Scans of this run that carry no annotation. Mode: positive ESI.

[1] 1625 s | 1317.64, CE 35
dominant: 1008.63; 1009.33; 1171.07
intermediate: 423.53; 599.62; 725.13; 729.32; 875.00; 893.00; 1101.10; 1280.22
minor: 581.53; 761.18; 811.34; 923.21; 995.26; 1069.41; 1154.93

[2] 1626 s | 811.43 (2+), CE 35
dominant: 680.15; 736.35; 737.11
intermediate: 666.17; 681.12; 722.59; 727.72; 738.10; 788.14; 793.23; 1065.50; 1164.54; 1165.59; 1221.66
minor: 789.01; 794.16; 1066.64; 1222.72

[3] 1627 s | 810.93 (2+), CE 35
dominant: 680.13; 736.64
intermediate: 666.11; 681.14; 722.64; 737.60; 787.88; 1164.60; 1165.60
minor: 723.42; 728.03; 788.69; 793.26; 793.97; 1065.56; 1166.69; 1221.64; 1222.64

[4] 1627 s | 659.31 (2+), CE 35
dominant: 586.22
intermediate: 399.26; 408.23; 462.13; 490.13; 496.19; 747.18; 833.37; 923.03; 1009.09
minor: 359.26; 393.02; 406.92; 453.17; 472.78; 546.88; 834.40; 924.25

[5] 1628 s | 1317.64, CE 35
dominant: 581.61; 1009.25; 1171.14
intermediate: 395.07; 405.32; 423.62; 441.27; 566.71; 585.36; 599.34; 742.66; 833.33; 859.43; 990.49; 1244.04
minor: 956.54; 1154.61; 1254.93

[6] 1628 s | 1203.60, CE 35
dominant: 1055.40
intermediate: 406.31; 423.37; 567.09; 581.36; 585.30; 597.42; 599.41; 615.28; 650.62; 725.30; 726.12; 731.50; 810.58; 892.34; 893.47; 1047.88; 1081.50

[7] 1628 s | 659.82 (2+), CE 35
dominant: 586.13; 747.23
intermediate: 249.08; 408.29; 454.19; 487.26; 496.18; 497.25; 505.45; 577.52; 584.86; 586.75; 641.03; 748.01; 833.43; 923.25; 924.09; 1009.15

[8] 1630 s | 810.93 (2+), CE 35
dominant: 680.10; 736.35; 737.19
intermediate: 666.15; 681.14; 722.63; 788.15; 793.24; 1065.58; 1164.55; 1165.54; 1221.61
minor: 667.16; 727.72; 994.45; 1066.55; 1166.64; 1222.65

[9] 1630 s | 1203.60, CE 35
dominant: 567.56; 585.17; 615.03; 633.02; 829.97; 925.00; 1052.20; 1081.64; 1135.11
intermediate: 499.86; 581.44; 599.23; 742.85; 761.21; 889.19; 922.99; 1082.74; 1136.72

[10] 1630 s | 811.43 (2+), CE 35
dominant: 736.62
intermediate: 665.84; 680.11; 681.07; 722.73; 737.58; 788.06; 1164.51
minor: 666.51; 727.63; 789.11; 793.62; 994.59; 1065.53; 1066.46; 1165.55; 1221.57; 1222.54

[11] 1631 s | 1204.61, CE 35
dominant: 439.43; 615.35; 810.68
intermediate: 421.51; 549.62; 579.71; 597.54; 633.56; 743.21; 762.91; 890.03; 895.06; 921.45; 1057.63; 1062.09; 1070.80; 1081.78; 1141.40

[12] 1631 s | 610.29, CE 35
dominant: 397.33; 448.23
intermediate: 195.19; 236.17; 365.26; 398.34; 436.21; 449.27; 577.41
minor: 366.31; 368.19; 395.29; 396.28; 399.35; 437.25; 450.36; 578.39; 592.36

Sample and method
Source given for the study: Glycine max
Acquired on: LTQ-FT (Thermo Fisher Scientific)
Sample: organism: Glycine max; cultivar: Koitozairai; tissue: green seed
Data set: Comparison of seed metabolites among soybean varieties
Accession: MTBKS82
